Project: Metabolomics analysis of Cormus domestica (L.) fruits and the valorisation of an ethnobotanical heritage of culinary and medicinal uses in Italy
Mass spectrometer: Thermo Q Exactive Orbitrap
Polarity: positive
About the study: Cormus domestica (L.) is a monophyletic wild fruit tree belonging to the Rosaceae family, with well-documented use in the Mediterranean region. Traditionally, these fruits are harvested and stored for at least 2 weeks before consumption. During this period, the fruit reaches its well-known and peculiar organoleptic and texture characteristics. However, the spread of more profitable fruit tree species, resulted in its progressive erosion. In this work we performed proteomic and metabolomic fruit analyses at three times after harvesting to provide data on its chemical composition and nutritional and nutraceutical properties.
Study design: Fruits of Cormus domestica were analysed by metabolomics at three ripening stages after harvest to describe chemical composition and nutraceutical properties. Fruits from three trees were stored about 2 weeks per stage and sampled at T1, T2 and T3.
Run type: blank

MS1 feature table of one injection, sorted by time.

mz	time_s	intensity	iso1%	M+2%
149.9717	792	4.6e5	-	-
239.0886	792	4.0e5	-	-
185.0311	792	3.1e5	-	-
160.9528	793	7.4e5	-	-
372.9203	793	6.6e5	-	-
241.0679	793	5.3e5	-	-
394.8900	793	4.8e5	-	-
262.8783	793	4.2e5	-	-
187.9706	793	4.1e5	-	-
297.2788	793	3.3e5	-	-
296.9025	793	5.9e5	-	-
260.8813	793	4.6e5	-	-
370.9234	793	1.1e6	-	-
398.8852	793	4.8e5	-	-
312.8758	793	3.9e5	-	-
292.9076	794	1.3e6	-	-
172.9874	794	1.1e6	-	-
318.8711	794	1.0e6	-	-
196.9728	794	7.7e5	-	-
316.8739	794	7.1e5	-	-
123.0127	794	6.9e5	-	-
396.8870	794	6.1e5	-	-
310.8768	794	5.3e5	-	-
322.8664	794	4.9e5	-	-
308.8800	794	4.8e5	-	-
134.9192	794	4.8e5	-	-
374.9192	794	4.2e5	-	-
198.9714	794	3.6e5	-	-
386.8961	794	3.4e5	-	-
182.9631	794	3.1e5	-	-
167.9826	794	3.1e5	-	-
235.0097	794	1.0e6	-	-
171.9499	794	1.0e6	-	-
194.9754	794	9.2e5	-	-
225.9995	794	5.2e5	-	-
252.9606	794	4.9e5	-	-
202.9836	794	4.5e5	-	-
240.9529	794	4.3e5	-	-
90.9865	794	4.0e5	-	-
136.1119	794	2.7e5	-	-
